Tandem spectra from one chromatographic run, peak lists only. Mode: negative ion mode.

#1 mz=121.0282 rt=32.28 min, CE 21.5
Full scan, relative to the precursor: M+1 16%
69.763 | 13; 69.767 | 31; 74.352 | 3; 88.132 | 3; 97.268 | 4; 106.937 | 3; 121.028 | 100

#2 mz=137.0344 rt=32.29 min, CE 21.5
86.119 | 21; 93.033 | 100; 93.044 | 88; 137.035 | 50

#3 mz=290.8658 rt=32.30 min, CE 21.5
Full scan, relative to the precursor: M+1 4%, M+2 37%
164.888 | 10; 258.876 | 100; 290.866 | 4

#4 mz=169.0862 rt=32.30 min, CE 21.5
56.975 | 6; 71.049 | 9; 74.054 | 6; 86.957 | 5; 97.064 | 6; 125.096 | 100; 169.086 | 31

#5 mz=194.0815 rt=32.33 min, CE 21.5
52.994 | 2; 63.061 | 2; 66.040 | 2; 68.994 | 3; 82.099 | 2; 91.930 | 16; 92.927 | 4; 93.946 | 3; 101.037 | 13; 103.930 | 6; 105.945 | 3; 109.941 | 3; 112.984 | 28; 119.925 | 2; 147.920 | 13; 148.917 | 3; 149.936 | 10; 158.845 | 3; 161.889 | 13; 162.892 | 10; 166.050 | 2; 178.858 | 3; 184.783 | 2; 194.081 | 100

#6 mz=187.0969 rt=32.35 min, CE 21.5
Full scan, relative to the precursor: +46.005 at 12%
99.924 | 6; 115.919 | 4; 116.927 | 3; 125.096 | 42; 126.099 | 3; 142.897 | 13; 143.898 | 19; 158.892 | 20; 159.893 | 30; 187.097 | 100

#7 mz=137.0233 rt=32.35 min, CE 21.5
93.033 | 100; 93.044 | 94; 137.023 | 94

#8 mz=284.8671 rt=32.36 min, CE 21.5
70.894 | 5; 70.898 | 4; 112.984 | 13; 158.890 | 12; 252.877 | 100; 284.868 | 4

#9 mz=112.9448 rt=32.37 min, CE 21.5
59.049 | 2; 68.994 | 100

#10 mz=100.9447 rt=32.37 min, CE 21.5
99.924 | 33; 100.924 | 52; 100.932 | 100; 100.945 | 86; 101.023 | 2

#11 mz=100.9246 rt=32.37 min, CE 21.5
50.079 | 3; 100.924 | 100

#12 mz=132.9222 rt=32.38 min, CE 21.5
100.932 | 5; 115.919 | 100; 116.920 | 4; 132.922 | 18

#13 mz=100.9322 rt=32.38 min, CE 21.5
99.924 | 32; 100.924 | 47; 100.932 | 100; 100.945 | 82

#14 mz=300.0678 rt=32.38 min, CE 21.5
112.984 | 100; 148.012 | 4; 187.941 | 10; 191.955 | 4; 211.939 | 10; 231.909 | 4; 231.931 | 8; 241.037 | 4; 243.929 | 6; 255.928 | 23; 261.893 | 7; 263.889 | 11

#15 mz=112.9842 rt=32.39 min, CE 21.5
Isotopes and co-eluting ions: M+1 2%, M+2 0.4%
68.994 | 100; 112.984 | 11

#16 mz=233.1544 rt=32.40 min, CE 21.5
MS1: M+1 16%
57.033 | 2; 112.984 | 12; 116.919 | 2; 116.954 | 2; 126.867 | 2; 137.003 | 3; 138.999 | 35; 157.884 | 5; 158.894 | 4; 159.893 | 4; 188.942 | 5; 200.940 | 17; 201.940 | 18; 222.741 | 2; 233.154 | 100

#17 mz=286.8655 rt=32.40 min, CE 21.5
71.086 | 7; 71.090 | 5; 112.984 | 7; 160.887 | 12; 254.875 | 100; 255.876 | 4

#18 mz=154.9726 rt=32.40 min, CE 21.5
58.990 | 9; 60.986 | 27; 68.994 | 18; 101.037 | 3; 111.043 | 3; 111.080 | 3; 112.984 | 100; 154.973 | 3

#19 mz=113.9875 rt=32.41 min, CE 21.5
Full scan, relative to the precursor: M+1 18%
57.033 | 4; 59.049 | 4; 68.994 | 100; 69.998 | 96; 113.988 | 20

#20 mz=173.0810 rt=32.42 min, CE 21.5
52.997 | 6; 78.953 | 6; 104.001 | 7; 104.067 | 7; 104.952 | 8; 111.080 | 69; 112.984 | 15; 127.151 | 7; 129.878 | 10; 155.885 | 8; 173.081 | 100

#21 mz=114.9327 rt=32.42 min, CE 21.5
68.994 | 66; 71.049 | 6; 97.930 | 9; 99.924 | 33; 114.933 | 100

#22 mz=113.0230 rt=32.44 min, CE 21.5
59.049 | 2; 68.994 | 100

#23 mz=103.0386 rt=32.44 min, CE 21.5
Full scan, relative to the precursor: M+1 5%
57.033 | 100; 59.049 | 22; 61.987 | 15; 103.039 | 17

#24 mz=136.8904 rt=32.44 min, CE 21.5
65.969 | 2; 93.033 | 14; 93.044 | 10; 124.906 | 2; 136.891 | 100

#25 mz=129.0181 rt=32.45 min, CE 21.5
69.584 | 100; 85.028 | 14; 114.845 | 7; 125.934 | 6

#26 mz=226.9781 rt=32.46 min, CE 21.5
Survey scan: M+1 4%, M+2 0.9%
68.994 | 7; 112.984 | 100

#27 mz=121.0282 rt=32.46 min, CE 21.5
61.987 | 3; 67.209 | 3; 70.410 | 3; 70.876 | 17; 78.708 | 3; 79.459 | 3; 96.720 | 4; 107.244 | 3; 118.633 | 3; 121.028 | 100

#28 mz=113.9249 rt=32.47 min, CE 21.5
57.033 | 3; 59.049 | 6; 68.994 | 100; 69.998 | 90; 113.925 | 28

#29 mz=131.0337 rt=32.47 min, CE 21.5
64.009 | 21; 87.044 | 100; 99.924 | 31; 113.925 | 78; 131.033 | 25

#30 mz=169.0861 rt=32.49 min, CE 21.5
68.921 | 5; 71.049 | 8; 125.059 | 7; 125.096 | 100; 169.086 | 36

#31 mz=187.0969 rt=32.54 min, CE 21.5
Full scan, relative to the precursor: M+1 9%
99.924 | 6; 115.920 | 6; 116.927 | 4; 125.096 | 50; 142.897 | 13; 143.898 | 22; 158.892 | 24; 159.893 | 32; 187.097 | 100

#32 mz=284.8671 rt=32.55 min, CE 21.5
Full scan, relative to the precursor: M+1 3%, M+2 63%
112.984 | 12; 158.890 | 9; 252.877 | 100; 284.867 | 4

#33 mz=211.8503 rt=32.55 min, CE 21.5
70.036 | 15; 118.923 | 8; 179.858 | 100; 180.858 | 36; 211.848 | 17

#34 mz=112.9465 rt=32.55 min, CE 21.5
59.049 | 2; 68.994 | 100

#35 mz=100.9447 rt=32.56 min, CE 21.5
99.924 | 27; 100.924 | 47; 100.932 | 100; 100.945 | 76

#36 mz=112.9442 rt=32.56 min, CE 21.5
59.049 | 2; 68.994 | 100

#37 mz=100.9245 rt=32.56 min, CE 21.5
99.924 | 35; 100.924 | 44; 100.932 | 100; 100.945 | 85

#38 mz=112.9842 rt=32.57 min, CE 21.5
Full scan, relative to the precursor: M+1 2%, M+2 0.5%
68.994 | 100; 112.984 | 10

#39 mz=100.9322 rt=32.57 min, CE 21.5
99.924 | 30; 100.924 | 45; 100.932 | 100; 100.945 | 73

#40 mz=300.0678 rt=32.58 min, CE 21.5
68.995 | 6; 97.098 | 4; 106.049 | 4; 112.984 | 100; 151.851 | 4; 187.941 | 10; 210.924 | 4; 211.939 | 11; 231.932 | 13; 243.929 | 10; 254.920 | 5; 255.929 | 24; 263.889 | 8

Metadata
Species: Solanum lycopersicum
Instrument: Thermo Q Exactive Plus Orbitrap
Method: C30 reversed phase, negative mode
Material: roots
Strain: Moneymaker
Treatment: hypoxia (48 h waterlogging)
Extract: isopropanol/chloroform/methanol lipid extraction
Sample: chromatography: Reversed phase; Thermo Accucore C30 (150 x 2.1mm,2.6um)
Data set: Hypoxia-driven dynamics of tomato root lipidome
